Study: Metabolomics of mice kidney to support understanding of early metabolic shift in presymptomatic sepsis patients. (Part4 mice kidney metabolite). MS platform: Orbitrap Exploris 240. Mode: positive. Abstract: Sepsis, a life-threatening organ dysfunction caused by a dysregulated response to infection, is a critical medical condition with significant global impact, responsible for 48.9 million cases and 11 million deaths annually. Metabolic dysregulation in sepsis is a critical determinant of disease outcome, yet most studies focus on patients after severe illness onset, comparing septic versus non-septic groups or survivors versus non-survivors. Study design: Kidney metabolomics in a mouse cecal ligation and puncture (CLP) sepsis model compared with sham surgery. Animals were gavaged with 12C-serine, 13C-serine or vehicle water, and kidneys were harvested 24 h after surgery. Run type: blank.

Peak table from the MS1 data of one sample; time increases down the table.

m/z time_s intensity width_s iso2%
114.066 388 1.4e5 12 -
298.097 388 1.0e5 3 -
174.112 388 8.4e4 3 -
270.191 388 6.5e4 6 -
268.139 388 5.7e4 3 -
196.095 388 4.5e4 6 -
133.959 388 3.1e4 69 -
328.197 389 1.9e5 3 -
460.239 389 1.9e5 3 -
222.149 389 1.3e5 6 -
177.139 389 3.0e4 28 -
332.860 389 2.8e4 66 -
158.118 389 1.1e5 7 -
122.060 389 4.3e4 6 -
189.112 389 4.2e4 19 -
182.154 389 3.0e4 3 -
180.099 390 8.0e4 3 -
218.139 390 7.4e4 4 -
212.126 390 4.5e4 6 -
119.019 390 2.9e4 78 -
665.289 391 1.5e5 4 -
191.128 391 6.2e4 8 -
209.165 391 5.1e4 3 -
191.154 391 4.2e4 38 -
202.180 391 2.9e4 65 -
154.086 391 2.7e4 22 -
446.260 391 4.3e5 3 -
314.217 391 1.5e5 4 -
160.133 391 1.1e5 4 -
114.128 391 7.5e4 3 -
190.159 391 5.0e4 22 -
145.086 391 3.3e4 16 -
420.319 391 3.0e4 62 -
297.191 392 1.5e5 4 -
182.115 392 6.5e4 3 -
152.969 392 3.8e4 74 -
372.202 393 4.3e5 3 -
418.265 393 1.9e5 4 -
195.088 393 1.9e5 4 -
213.073 393 1.1e5 3 -
